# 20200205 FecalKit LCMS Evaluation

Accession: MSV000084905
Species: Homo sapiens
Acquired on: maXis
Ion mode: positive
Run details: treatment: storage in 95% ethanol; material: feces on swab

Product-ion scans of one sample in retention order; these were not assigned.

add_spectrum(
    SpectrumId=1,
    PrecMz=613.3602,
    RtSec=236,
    mz_array=[180.0820, 305.1745, 613.3582, 181.0857, 306.1798, 138.0672, 611.3466, 319.1541],
    intensity_array=[100, 40, 19, 13, 8, 3, 3, 2]
)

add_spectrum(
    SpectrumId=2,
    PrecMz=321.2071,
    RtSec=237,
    mz_array=[196.1152, 321.2086, 136.0885, 197.1188, 126.0642, 261.1813, 83.0548, 178.1042, 194.0970, 262.1873, 107.0577, 257.1540, 180.0961, 292.9067, 243.0986, 217.0404, 303.2236, 309.1648, 246.0738, 137.0944, 233.1383, 126.0434, 195.8617, 254.1332, 319.2026, 84.0587, 234.1470, 236.1264],
    intensity_array=[100, 65, 23, 17, 13, 12, 8, 7, 7, 5, 4, 4, 3, 3, 3, 3, 3, 3, 3, 3, 3, 3, 3, 3, 2, 2, 2, 2]
)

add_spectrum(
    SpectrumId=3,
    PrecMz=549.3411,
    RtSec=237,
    mz_array=[549.3405, 299.1634, 547.3298, 301.1799, 300.1697, 424.2522, 426.2682, 425.2597, 302.1805, 180.0810, 227.1382, 423.2473, 263.1269, 225.1199, 226.1263, 166.0637, 241.1533, 198.0962, 422.2338, 136.0890, 547.2609, 213.1214, 427.2708, 272.1314, 217.0440, 271.1298, 293.1728, 178.0678],
    intensity_array=[100, 82, 45, 42, 37, 28, 19, 12, 10, 7, 7, 6, 6, 5, 5, 5, 5, 5, 4, 4, 3, 3, 3, 3, 3, 3, 3, 3]
)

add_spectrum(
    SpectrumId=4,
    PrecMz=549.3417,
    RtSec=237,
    mz_array=[549.3417, 300.1703, 299.1635, 301.1787, 547.3268, 424.2528, 426.2682, 425.2567, 302.1807, 180.0816, 227.1377, 241.1566, 226.1300, 285.1464, 166.0636, 225.1226, 422.2368, 286.1506, 427.2725, 263.1229, 271.1279, 239.1383, 198.0960, 270.1233, 212.1144, 197.0884, 228.1455, 423.2434],
    intensity_array=[100, 37, 34, 20, 19, 12, 9, 8, 4, 3, 3, 3, 3, 2, 2, 2, 2, 2, 2, 2, 1, 1, 1, 1, 1, 1, 1, 1]
)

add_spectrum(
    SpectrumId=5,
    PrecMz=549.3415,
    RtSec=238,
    mz_array=[549.3419, 300.1708, 299.1637, 301.1764, 424.2536, 425.2597, 426.2671, 547.3257, 225.1217, 227.1373, 285.1463, 241.1555, 302.1813, 271.1295, 226.1309, 164.0489, 239.1389, 212.1136],
    intensity_array=[100, 62, 43, 16, 10, 9, 6, 5, 4, 4, 3, 3, 3, 3, 2, 1, 1, 1]
)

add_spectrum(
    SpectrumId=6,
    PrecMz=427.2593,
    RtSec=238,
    mz_array=[427.2598, 180.0826, 390.2672, 425.2035, 327.2220, 425.1801, 136.0459, 205.0262, 353.6747, 425.2356, 270.0966, 196.0540, 404.2086, 157.0621, 187.0185, 264.1397, 258.1193, 265.0734, 204.1688, 293.1669, 375.0792, 323.0960, 254.0997, 152.9587, 165.0548, 279.1419, 398.2219, 421.2598],
    intensity_array=[100, 11, 3, 3, 3, 3, 3, 3, 3, 3, 3, 3, 2, 2, 2, 2, 2, 2, 2, 2, 2, 2, 2, 2, 2, 2, 2, 2]
)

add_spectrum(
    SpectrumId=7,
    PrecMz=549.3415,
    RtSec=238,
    mz_array=[549.3420, 300.1707, 299.1631, 301.1754, 425.2610, 424.2546, 225.1220, 271.1293, 426.2676, 227.1375, 241.1540, 285.1467, 226.1285, 547.3267, 164.0489, 302.1786, 239.1384, 197.0886, 211.1049, 240.1447],
    intensity_array=[100, 74, 49, 18, 11, 8, 6, 5, 4, 4, 4, 4, 3, 2, 2, 2, 2, 2, 2, 2]
)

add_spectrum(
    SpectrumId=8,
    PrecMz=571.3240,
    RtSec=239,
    mz_array=[571.3245, 322.1548, 180.0800, 448.2495, 446.2332, 321.1456, 447.2489, 569.2670, 315.1567, 277.1442, 449.2635, 323.1515, 148.0504, 324.1545, 404.1022, 436.1905, 553.2708, 568.3366, 329.1606, 550.3389, 357.1541, 403.2501, 422.2381, 461.7454, 529.3124, 238.1581, 568.2666, 213.0763],
    intensity_array=[100, 21, 18, 16, 15, 14, 12, 10, 8, 8, 8, 8, 7, 6, 6, 6, 6, 5, 5, 5, 5, 5, 5, 5, 4, 4, 4, 4]
)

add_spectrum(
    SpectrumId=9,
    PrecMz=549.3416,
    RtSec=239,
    mz_array=[549.3421, 300.1710, 299.1638, 301.1748, 425.2611, 424.2545, 225.1221, 271.1297, 227.1377, 241.1543, 426.2655, 285.1472, 226.1284, 302.1778, 547.3268, 211.1055, 198.0962],
    intensity_array=[100, 76, 53, 15, 11, 7, 6, 5, 5, 5, 4, 4, 3, 2, 2, 2, 2]
)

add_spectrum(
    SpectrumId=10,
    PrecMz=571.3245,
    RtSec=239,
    mz_array=[571.3231, 323.1597, 321.1425, 446.2367, 448.2457, 180.0814, 322.1556, 569.2531, 148.0513, 447.2410, 324.1598, 168.0817, 251.0971, 449.2547, 527.3176, 569.2124, 443.2101, 569.3193, 325.1631, 140.0420, 245.0762, 448.1447, 568.2471, 84.0517, 546.1725, 315.1503, 568.3895, 293.2054],
    intensity_array=[100, 17, 16, 15, 13, 11, 10, 8, 8, 6, 6, 6, 6, 5, 5, 5, 4, 4, 4, 4, 4, 4, 4, 4, 4, 4, 4, 4]
)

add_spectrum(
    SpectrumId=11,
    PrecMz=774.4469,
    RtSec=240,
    mz_array=[774.4457, 357.1720, 649.3591, 180.0811, 197.0891, 650.3624, 358.1726, 345.1738, 482.2597, 305.1800, 303.1542, 758.4076, 198.0897, 470.2658, 651.3773, 595.3502, 772.2668, 483.2650, 313.1747, 483.2015, 181.0835, 110.0439, 359.1761, 772.4159, 293.1741, 297.1450, 350.1984, 772.4502],
    intensity_array=[100, 42, 20, 18, 13, 12, 10, 7, 6, 4, 3, 3, 3, 3, 3, 2, 2, 2, 2, 2, 2, 2, 2, 2, 2, 2, 2, 2]
)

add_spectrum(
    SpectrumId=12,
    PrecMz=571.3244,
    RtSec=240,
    mz_array=[571.3254, 322.1508, 446.2344, 448.2488, 180.0805, 323.1618, 447.2372, 569.3203, 568.3150, 181.0856, 321.1503, 305.1725, 569.2649, 449.2534, 202.0688, 315.1576, 129.0749, 285.1499, 337.1293, 212.0747, 168.0778, 450.2489, 207.0873, 325.1394, 527.3347, 460.1962, 277.1567, 288.1132],
    intensity_array=[100, 18, 14, 12, 9, 9, 5, 5, 5, 5, 5, 5, 5, 4, 4, 4, 4, 4, 3, 3, 3, 3, 3, 3, 3, 3, 3, 3]
)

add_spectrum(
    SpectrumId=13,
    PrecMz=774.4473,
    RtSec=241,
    mz_array=[774.4474, 357.1711, 649.3604, 180.0821, 650.3662, 358.1761, 345.1677, 197.0880, 482.2586, 470.2622, 651.3732, 198.0914, 483.2644, 211.1073, 284.1432, 357.1335, 346.1753, 297.1486, 772.4361, 245.1118, 257.1182, 166.0602, 772.3635, 303.1564, 298.1568, 343.1542, 370.1548, 359.1802],
    intensity_array=[100, 54, 35, 18, 14, 11, 10, 10, 8, 6, 4, 4, 3, 3, 2, 2, 2, 2, 2, 2, 2, 2, 2, 2, 2, 2, 2, 2]
)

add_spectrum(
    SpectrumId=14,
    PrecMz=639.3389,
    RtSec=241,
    mz_array=[180.0818, 347.1512, 639.3388, 348.1541, 305.1746, 181.0852, 470.2597, 345.1708, 168.0441, 306.1776, 636.3474, 471.2610, 349.1552],
    intensity_array=[100, 98, 24, 18, 17, 13, 8, 6, 6, 3, 2, 2, 2]
)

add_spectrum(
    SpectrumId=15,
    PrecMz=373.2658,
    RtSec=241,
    mz_array=[355.2550, 373.2676, 356.2542, 159.0923, 337.2426, 145.0797, 185.1143, 313.2009, 199.1288, 157.0789, 209.1154, 173.1123, 180.0798, 169.0823, 211.1267, 221.1382, 171.0944, 164.9872, 133.0745, 247.1597, 245.1411, 213.1447, 160.0982, 205.1453, 366.1435, 310.1386, 293.2179, 149.1106],
    intensity_array=[100, 62, 26, 22, 17, 15, 13, 12, 12, 12, 10, 10, 9, 9, 9, 9, 8, 8, 8, 8, 7, 7, 7, 7, 7, 6, 6, 6]
)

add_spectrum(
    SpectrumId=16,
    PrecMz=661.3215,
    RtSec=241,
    mz_array=[661.3223, 357.1339, 315.1570, 202.0653, 180.0819, 327.1568, 358.1360, 369.1353, 347.1517, 367.1549, 305.1739, 148.0502, 316.1595, 492.2413, 370.1304, 203.0692, 190.0302, 184.0533, 253.1277, 328.1620, 368.1609, 643.3403, 349.1392, 392.1135, 295.1298, 348.1549, 359.1414, 595.3493],
    intensity_array=[100, 55, 34, 26, 18, 14, 10, 6, 5, 5, 5, 4, 4, 4, 3, 3, 3, 2, 2, 2, 2, 2, 1, 1, 1, 1, 1, 1]
)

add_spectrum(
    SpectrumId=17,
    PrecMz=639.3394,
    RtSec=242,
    mz_array=[347.1513, 180.0820, 639.3391, 348.1537, 305.1749, 181.0854, 470.2616, 168.0446, 345.1709, 306.1786, 471.2652, 349.1564],
    intensity_array=[100, 97, 25, 21, 17, 11, 8, 6, 6, 3, 3, 3]
)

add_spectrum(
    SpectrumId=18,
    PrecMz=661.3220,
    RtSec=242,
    mz_array=[661.3213, 357.1334, 315.1551, 202.0650, 180.0819, 358.1383, 327.1594, 369.1311, 347.1497, 148.0498, 316.1617, 367.1531, 203.0695, 305.1749, 492.2474, 181.0846, 391.1104, 190.0262, 370.1351, 328.1573, 470.2702, 493.2392, 368.1548, 120.0526, 317.1613, 206.0324, 329.1792],
    intensity_array=[100, 59, 31, 24, 20, 14, 13, 10, 6, 6, 5, 5, 4, 4, 3, 2, 2, 2, 2, 2, 2, 2, 1, 1, 1, 1, 1]
)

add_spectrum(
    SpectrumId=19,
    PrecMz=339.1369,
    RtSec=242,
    mz_array=[180.0820, 208.0102, 206.0307, 181.0847, 226.0232, 189.9987, 220.0103, 138.0671, 331.1213, 121.0633, 224.0422, 339.1380, 244.0344, 134.0723, 305.1732, 168.0826, 191.0012, 83.0541, 257.1285, 177.0374],
    intensity_array=[100, 16, 16, 16, 14, 11, 7, 7, 6, 6, 4, 4, 4, 3, 3, 3, 2, 2, 2, 2]
)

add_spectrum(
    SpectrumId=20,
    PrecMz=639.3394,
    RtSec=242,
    mz_array=[347.1510, 180.0820, 639.3386, 348.1544, 305.1752, 181.0854, 470.2620, 168.0447, 345.1706, 306.1797, 349.1585, 471.2645],
    intensity_array=[100, 92, 26, 21, 16, 10, 8, 6, 5, 3, 2, 2]
)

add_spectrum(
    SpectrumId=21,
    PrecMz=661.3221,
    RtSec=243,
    mz_array=[661.3204, 357.1332, 315.1568, 202.0662, 327.1572, 358.1347, 180.0817, 369.1346, 367.1541, 316.1542, 347.1567, 305.1776, 148.0504, 373.0998, 181.0867, 328.1577, 359.1408, 492.2406, 370.1428, 203.0690, 295.0969, 208.0078, 368.1561, 190.0639, 168.0854, 659.2939, 658.3062, 658.3454],
    intensity_array=[100, 63, 35, 30, 16, 15, 14, 10, 6, 6, 5, 4, 4, 4, 4, 4, 4, 3, 3, 2, 2, 2, 2, 2, 2, 2, 2, 2]
)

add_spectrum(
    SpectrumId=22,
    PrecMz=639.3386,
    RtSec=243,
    mz_array=[180.0818, 347.1512, 348.1534, 639.3397, 305.1748, 181.0861, 470.2593, 168.0442, 345.1729, 349.1581, 471.2621, 126.0660, 306.1779, 166.0644],
    intensity_array=[100, 79, 19, 17, 13, 13, 8, 6, 6, 3, 2, 2, 2, 2]
)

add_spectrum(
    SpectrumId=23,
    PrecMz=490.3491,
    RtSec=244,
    mz_array=[490.3492, 430.3249, 273.2076, 431.3301, 161.1103, 412.3149, 383.2888, 472.3384, 255.1964, 274.2108, 413.3183, 147.0932, 165.0698, 256.1993, 180.0808, 384.2890, 173.1117, 371.2486, 432.3370, 394.3044, 473.3465, 159.0970, 121.0370, 161.0742, 120.0556, 182.0963, 401.3001, 227.1639],
    intensity_array=[100, 57, 19, 18, 14, 10, 8, 8, 7, 5, 4, 4, 3, 3, 3, 3, 3, 3, 3, 3, 2, 2, 2, 2, 2, 2, 2, 2]
)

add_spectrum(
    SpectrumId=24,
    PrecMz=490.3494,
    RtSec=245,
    mz_array=[490.3497, 430.3260, 273.2074, 431.3304, 412.3153, 161.1103, 383.2857, 472.3393, 255.1965, 487.2584, 413.3191, 384.2921, 274.2101, 121.0393, 473.3438, 371.2509, 165.0693, 432.3304, 159.0948, 147.0929, 156.0791, 178.1024, 488.2647, 182.0962, 162.1144, 161.0728, 394.3020, 173.1127],
    intensity_array=[100, 40, 14, 13, 9, 8, 8, 7, 6, 4, 3, 3, 2, 2, 2, 2, 2, 2, 2, 2, 2, 1, 1, 1, 1, 1, 1, 1]
)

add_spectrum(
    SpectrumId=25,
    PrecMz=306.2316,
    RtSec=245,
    mz_array=[306.2318, 80.0182, 180.0814, 83.0533, 81.0223],
    intensity_array=[100, 10, 2, 1, 1]
)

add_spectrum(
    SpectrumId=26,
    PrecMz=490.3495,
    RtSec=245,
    mz_array=[490.3500, 430.3259, 431.3295, 273.2078, 161.1107, 412.3143, 383.2874, 472.3415, 255.1972, 487.2610, 413.3176, 274.2100, 256.1987, 432.3297, 178.1037, 473.3425, 161.0753, 384.2889, 179.0866, 147.0948, 121.0386, 488.2619, 165.0701, 156.0790, 180.0834, 147.0564, 173.1126, 215.1633],
    intensity_array=[100, 38, 12, 10, 10, 9, 7, 5, 5, 3, 3, 2, 2, 2, 2, 2, 2, 2, 1, 1, 1, 1, 1, 1, 1, 1, 1, 1]
)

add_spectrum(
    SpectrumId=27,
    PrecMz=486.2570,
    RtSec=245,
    mz_array=[486.2566, 430.3248, 273.2076, 412.3128, 361.1671, 161.1106, 383.2871, 255.1966, 346.1416, 472.3421, 180.0832, 147.0942, 345.1351, 182.0620, 121.0390, 227.1010, 159.0943, 165.0695, 285.1078, 161.0738, 426.2250, 156.0800, 286.1176, 347.1404, 214.0909, 329.1393, 147.0580, 431.3326],
    intensity_array=[100, 74, 30, 29, 28, 24, 21, 20, 13, 10, 9, 8, 6, 6, 6, 6, 5, 5, 5, 5, 5, 5, 4, 4, 4, 4, 4, 4]
)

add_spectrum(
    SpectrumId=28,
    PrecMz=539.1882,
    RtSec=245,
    mz_array=[503.1694, 521.1808, 180.0812, 329.0916, 537.2498, 301.0934, 161.0379, 537.3181, 522.1824, 345.1773, 504.1679, 311.0885, 259.0928, 305.1690, 429.1329, 345.0974, 386.1086, 505.1696, 357.0760, 518.3414, 189.0772, 367.1039, 536.2702, 536.3425, 239.0403, 429.1615, 523.1767, 327.0962],
    intensity_array=[100, 52, 43, 42, 32, 31, 30, 25, 25, 25, 24, 20, 20, 20, 19, 18, 18, 18, 17, 17, 17, 17, 17, 17, 16, 16, 16, 15]
)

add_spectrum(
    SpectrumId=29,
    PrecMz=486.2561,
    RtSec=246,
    mz_array=[486.2562, 430.3253, 361.1670, 273.2071, 161.1110, 412.3138, 346.1430, 383.2880, 472.3384, 255.1964, 180.0816, 345.1357, 140.0838, 182.0617, 287.1281, 147.0942, 362.1708, 178.1026, 135.0922, 285.1123, 286.1168, 156.0802, 227.0994, 135.0572, 426.2350, 147.0567, 173.1095, 165.0685],
    intensity_array=[100, 58, 19, 18, 17, 16, 11, 10, 9, 8, 7, 6, 5, 4, 4, 4, 4, 4, 3, 3, 3, 3, 3, 3, 2, 2, 2, 2]
)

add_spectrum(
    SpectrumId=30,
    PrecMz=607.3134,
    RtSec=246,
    mz_array=[166.0648, 291.1581, 607.3139, 293.1749, 168.0803, 150.0694, 148.0531, 180.0815, 275.1610, 167.0680, 292.1580, 273.1460, 315.0417, 126.0664, 305.1686, 345.1441, 181.0846, 357.1474, 274.1491, 301.1418, 604.3297, 192.0489, 257.0862, 605.3455, 149.0537, 298.1114, 176.0876, 484.2323],
    intensity_array=[100, 59, 58, 51, 33, 31, 28, 26, 24, 15, 14, 12, 7, 7, 6, 6, 5, 5, 5, 4, 4, 4, 4, 4, 4, 4, 4, 4]
)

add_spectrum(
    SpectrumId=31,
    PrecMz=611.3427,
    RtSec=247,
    mz_array=[293.1733, 611.3459, 168.0810, 150.0692, 180.0825, 275.1637, 294.1783, 609.3271, 166.0643, 608.3168, 291.1552, 305.1746, 321.1709, 148.0533, 169.0847, 181.0855, 194.0624, 276.1647, 593.3328, 108.0541, 167.0699, 151.0702, 303.1543, 295.1837, 609.2161, 274.1489, 319.1439, 149.0571],
    intensity_array=[100, 64, 63, 38, 30, 22, 18, 10, 8, 8, 8, 7, 6, 5, 4, 4, 4, 3, 3, 3, 3, 3, 3, 3, 2, 2, 2, 2]
)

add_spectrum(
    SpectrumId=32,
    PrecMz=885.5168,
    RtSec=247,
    mz_array=[885.5167, 343.1549, 760.4326, 635.3474, 180.0828, 883.4991, 636.3490, 468.2408, 466.2304, 510.2487, 344.1609, 882.4841, 277.1189, 881.4893, 511.2602, 508.2389, 883.3499, 283.1294, 593.3344, 293.1722, 542.2792, 761.4352, 345.1707, 591.3238, 183.1314, 286.7336, 275.0998, 590.2962],
    intensity_array=[100, 44, 28, 28, 20, 18, 11, 11, 9, 9, 9, 8, 8, 8, 7, 7, 7, 6, 6, 6, 5, 5, 5, 4, 4, 4, 4, 4]
)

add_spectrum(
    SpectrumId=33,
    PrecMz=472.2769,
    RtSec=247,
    mz_array=[180.0822, 305.1740, 181.0841, 126.0684, 306.1755, 345.1751, 138.0661, 136.0889, 187.1266, 173.1117, 120.0520, 470.2560],
    intensity_array=[100, 20, 11, 4, 4, 3, 3, 2, 2, 2, 2, 2]
)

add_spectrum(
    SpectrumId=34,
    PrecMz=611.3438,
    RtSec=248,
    mz_array=[611.3445, 293.1746, 168.0807, 180.0826, 150.0681, 275.1626, 294.1776, 321.1687, 276.1644, 609.3277, 305.1760, 233.1489, 108.0521, 169.0835, 277.1452, 593.3325, 181.0847, 194.0634, 166.0663, 301.1418, 303.1542, 126.0676, 608.3036, 295.1810, 299.1268, 345.1685, 291.1562, 273.1435],
    intensity_array=[100, 97, 58, 44, 36, 21, 17, 11, 9, 8, 8, 7, 6, 5, 5, 4, 4, 3, 3, 3, 3, 3, 3, 3, 3, 2, 2, 2]
)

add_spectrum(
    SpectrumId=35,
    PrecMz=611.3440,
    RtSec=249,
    mz_array=[293.1735, 168.0810, 180.0820, 611.3451, 150.0692, 275.1610, 294.1787, 305.1711, 169.0837, 233.1477, 321.1707, 108.0530, 345.1664, 151.0736, 259.1664, 126.0673, 609.3063, 303.1617, 609.2444, 181.0865, 591.3224, 322.1711, 276.1678, 593.3374, 273.1442, 301.1364, 361.1133, 324.1440],
    intensity_array=[100, 82, 70, 62, 49, 39, 12, 10, 9, 8, 8, 8, 7, 7, 6, 6, 6, 5, 5, 5, 5, 5, 5, 4, 4, 4, 4, 4]
)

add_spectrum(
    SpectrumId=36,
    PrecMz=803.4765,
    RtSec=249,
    mz_array=[180.0816, 511.2901, 303.1606, 513.3054, 387.2063, 499.2896, 512.2891, 514.3090, 388.2115, 803.4763, 148.0892, 501.3010, 181.0862, 374.1950, 595.3588, 209.1116, 343.1876, 500.2951, 502.3120, 596.3510, 389.2134, 305.1749, 801.4706, 470.2505, 800.4457, 165.1178, 291.1582, 345.1672],
    intensity_array=[100, 61, 45, 35, 32, 31, 26, 24, 23, 22, 20, 17, 14, 13, 12, 12, 11, 10, 9, 9, 8, 8, 7, 6, 6, 6, 6, 6]
)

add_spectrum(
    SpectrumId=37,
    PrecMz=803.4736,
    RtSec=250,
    mz_array=[180.0816, 511.2866, 303.1580, 387.2040, 513.3025, 148.0903, 803.4700, 499.2862, 501.3066, 374.1992, 512.2909, 388.2132, 209.1104, 181.0859, 305.1684, 343.1885, 514.3113, 500.2887, 595.3438, 389.2300, 291.1566, 801.4754, 293.1723, 258.1235, 502.3220, 252.1266, 314.1825, 166.0660],
    intensity_array=[100, 63, 45, 44, 41, 29, 27, 27, 27, 25, 24, 23, 21, 16, 14, 13, 12, 11, 9, 8, 6, 6, 5, 5, 5, 5, 4, 4]
)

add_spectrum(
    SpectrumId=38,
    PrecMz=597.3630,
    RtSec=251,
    mz_array=[595.3501, 180.0819, 430.2628, 470.2616, 345.1716, 305.1744, 471.2627, 431.2654, 166.0643, 346.1729, 597.3569, 245.1498, 287.1619, 285.1487, 181.0841, 306.1779, 260.1518, 168.0786, 288.1490, 344.1645, 270.1309, 595.2709, 162.0699, 129.0750, 198.1000, 178.0702, 472.2699, 272.1453],
    intensity_array=[100, 85, 74, 61, 58, 29, 21, 20, 14, 11, 9, 9, 9, 8, 8, 7, 7, 7, 6, 4, 4, 3, 3, 3, 3, 3, 3, 3]
)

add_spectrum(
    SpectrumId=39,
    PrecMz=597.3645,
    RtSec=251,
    mz_array=[595.3468, 430.2652, 180.0820, 470.2613, 345.1725, 305.1738, 431.2675, 181.0857, 471.2639, 346.1745, 166.0634, 287.1619, 285.1473, 432.2722, 168.0813, 126.0649, 138.0672, 293.1732, 260.1494, 303.1553, 472.2771, 178.0649, 213.1194, 152.0441, 412.2549, 272.1333, 288.1510, 306.1797],
    intensity_array=[100, 87, 83, 51, 46, 38, 28, 16, 14, 14, 13, 12, 7, 5, 5, 5, 5, 4, 4, 4, 4, 4, 4, 3, 3, 3, 3, 3]
)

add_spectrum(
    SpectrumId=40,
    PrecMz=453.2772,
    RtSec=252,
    mz_array=[453.2771, 180.0816, 406.3009, 181.0845, 415.3147, 168.0811, 126.0671, 242.1033, 351.2409, 417.2630, 436.2971, 393.2519, 129.0469, 185.1133, 303.1357, 243.1269, 159.0968, 215.1186, 293.1744, 451.2597, 210.0850, 291.2242, 450.3198, 292.1306, 373.2333, 379.2809, 407.3017, 431.2704],
    intensity_array=[100, 8, 5, 5, 4, 4, 4, 3, 3, 3, 3, 3, 3, 3, 3, 3, 2, 2, 2, 2, 2, 2, 2, 2, 2, 2, 2, 2]
)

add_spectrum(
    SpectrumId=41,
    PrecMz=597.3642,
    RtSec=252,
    mz_array=[595.3490, 345.1710, 470.2601, 180.0820, 430.2635, 471.2628, 431.2692, 305.1725, 597.3569, 166.0644, 346.1767, 181.0854, 303.1625, 178.0678, 168.0826, 306.1794, 285.1460, 212.1126, 594.3243, 272.1480, 595.2379, 245.1505, 126.0635, 550.3399, 472.2818, 287.1593, 327.1602],
    intensity_array=[100, 52, 51, 46, 34, 18, 16, 15, 13, 12, 9, 5, 5, 5, 4, 4, 3, 3, 3, 3, 3, 3, 2, 2, 2, 2, 2]
)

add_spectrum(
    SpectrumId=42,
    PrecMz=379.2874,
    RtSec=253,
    mz_array=[379.2892, 361.2762, 362.2780, 344.2504, 245.1722, 290.1962, 203.0880, 180.0773, 175.0516, 273.1717, 377.2220, 185.1094, 126.0693, 163.0526, 377.2599, 342.2465, 363.2803, 165.0722, 151.0513, 147.0579, 199.1003, 255.1616, 327.1440, 144.0553, 217.1038, 361.1979, 189.0749, 357.1648],
    intensity_array=[100, 90, 29, 14, 7, 6, 6, 5, 5, 5, 5, 4, 4, 4, 4, 4, 4, 4, 4, 4, 3, 3, 3, 3, 3, 3, 3, 3]
)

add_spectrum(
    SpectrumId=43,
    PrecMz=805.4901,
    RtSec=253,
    mz_array=[180.0818, 513.3045, 388.2141, 514.3094, 305.1729, 209.1114, 511.2870, 181.0857, 501.3044, 303.1569, 803.4598, 148.0896, 343.1927, 805.4812, 389.2111, 387.2119, 515.3127, 306.1753, 470.2607, 499.2830, 374.2021, 596.3636, 502.3014, 512.2918, 617.3247, 210.1168, 595.3452, 802.4471],
    intensity_array=[100, 53, 26, 24, 21, 18, 17, 15, 15, 15, 14, 14, 11, 10, 8, 8, 7, 7, 6, 6, 5, 5, 5, 5, 5, 5, 4, 4]
)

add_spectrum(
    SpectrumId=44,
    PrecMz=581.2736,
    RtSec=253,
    mz_array=[581.2731, 180.0805, 539.2573, 579.2673, 423.2420, 579.3576, 303.1539, 563.3499, 252.1029, 323.1038, 305.1844, 301.1479, 540.2574, 229.1112, 420.2261, 579.2229, 262.1321, 465.2441, 521.2513, 168.0786, 495.2805, 502.2334, 560.2111, 579.4183, 563.2518, 163.0528, 578.3539, 138.0308],
    intensity_array=[100, 19, 14, 10, 8, 7, 7, 7, 7, 7, 6, 6, 6, 6, 6, 6, 6, 6, 6, 5, 5, 5, 5, 5, 5, 5, 5, 5]
)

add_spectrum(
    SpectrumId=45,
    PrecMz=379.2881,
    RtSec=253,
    mz_array=[379.2875, 361.2766, 362.2788, 344.2526, 175.0540, 273.1721, 151.0512, 163.0526, 245.1748, 363.2847, 203.0877, 255.1614, 377.2118, 189.1057, 129.0440, 345.2510, 168.0800, 161.0740, 147.0557, 135.0554, 147.0888, 161.1096, 218.0962, 109.0728, 191.0904, 175.0903, 177.0734, 199.0923],
    intensity_array=[100, 83, 21, 16, 9, 7, 6, 5, 5, 4, 4, 4, 4, 4, 4, 3, 3, 3, 3, 3, 3, 3, 2, 2, 2, 2, 2, 2]
)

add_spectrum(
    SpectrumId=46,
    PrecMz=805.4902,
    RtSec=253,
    mz_array=[180.0822, 513.3049, 501.3038, 388.2149, 514.3063, 805.4891, 148.0894, 305.1738, 209.1100, 343.1931, 502.3026, 181.0849, 389.2199, 597.3640, 303.1564, 511.2853, 165.1153, 803.4791, 306.1820, 149.0930, 192.0814, 515.3104, 387.2020, 499.2895, 595.3492, 325.1817, 598.3654, 210.1083],
    intensity_array=[100, 96, 48, 45, 33, 25, 25, 24, 18, 17, 17, 8, 7, 7, 6, 6, 5, 4, 4, 4, 4, 3, 3, 3, 3, 3, 3, 3]
)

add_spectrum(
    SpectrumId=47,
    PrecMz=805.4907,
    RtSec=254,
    mz_array=[513.3043, 180.0818, 501.3046, 388.2152, 805.4884, 514.3074, 305.1750, 148.0878, 502.3067, 209.1108, 343.1925, 181.0854, 389.2148, 597.3647, 306.1805, 515.3088, 344.1957, 511.2888, 503.3091, 192.0816, 210.1012, 803.4739, 165.1160, 598.3682, 293.1704, 387.2051, 499.2926, 149.0931],
    intensity_array=[100, 87, 43, 31, 29, 29, 21, 16, 15, 14, 14, 13, 6, 6, 6, 5, 4, 4, 3, 3, 3, 3, 3, 2, 2, 2, 2, 2]
)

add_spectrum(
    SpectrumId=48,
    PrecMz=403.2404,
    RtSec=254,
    mz_array=[180.0827, 168.0807, 293.1733, 148.0888, 388.2173, 343.1919, 209.1120, 181.0854, 305.1776, 108.0531, 150.0691, 126.0663, 294.1788, 120.0532, 303.1590, 389.2154, 259.1288, 199.1030, 344.1940, 166.0662, 83.0542, 167.0699, 251.1367, 138.0667, 306.1772, 182.0894, 325.1814],
    intensity_array=[100, 33, 29, 24, 19, 17, 11, 10, 10, 5, 5, 5, 4, 3, 3, 3, 3, 3, 3, 3, 3, 2, 2, 2, 2, 2, 2]
)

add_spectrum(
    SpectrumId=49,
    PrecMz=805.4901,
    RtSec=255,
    mz_array=[513.3049, 180.0820, 501.3047, 388.2152, 514.3066, 805.4919, 305.1759, 502.3071, 148.0884, 209.1113, 343.1911, 181.0855, 389.2190, 165.1171, 597.3669, 515.3086, 306.1794, 503.3082, 303.1543, 293.1763, 803.4505, 598.3707, 149.0925, 511.2982, 595.3528],
    intensity_array=[100, 81, 53, 35, 33, 30, 22, 21, 16, 16, 14, 7, 7, 7, 5, 5, 5, 4, 3, 3, 3, 3, 3, 2, 2]
)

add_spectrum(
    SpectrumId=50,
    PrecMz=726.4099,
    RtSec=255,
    mz_array=[309.1328, 180.0819, 434.2244, 726.4133, 310.1351, 432.2088, 162.0698, 181.0846, 136.0892, 435.2259, 422.2253, 305.1779, 297.1389, 724.3849, 134.0706, 303.1590, 182.0900, 295.1208, 279.1242, 596.3599, 595.3572, 307.1198, 126.0653, 305.1393, 433.2217, 296.1164, 425.1224, 404.2081],
    intensity_array=[100, 96, 47, 20, 15, 15, 12, 10, 7, 7, 7, 6, 4, 4, 4, 4, 4, 4, 3, 3, 3, 3, 3, 3, 3, 3, 3, 3]
)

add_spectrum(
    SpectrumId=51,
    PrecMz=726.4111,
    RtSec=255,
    mz_array=[309.1337, 434.2220, 180.0818, 726.4127, 435.2261, 310.1373, 432.2077, 162.0697, 422.2240, 724.4011, 305.1759, 181.0851, 136.0907, 182.0891, 120.0536, 299.1684, 595.3470, 723.3613, 436.2251, 126.0646, 293.1719, 297.1291, 306.1770, 178.0646, 182.0639, 596.3380, 724.2582, 345.1721],
    intensity_array=[100, 89, 77, 38, 27, 26, 14, 11, 11, 10, 9, 8, 7, 7, 6, 6, 6, 5, 5, 4, 4, 4, 3, 3, 3, 3, 3, 3]
)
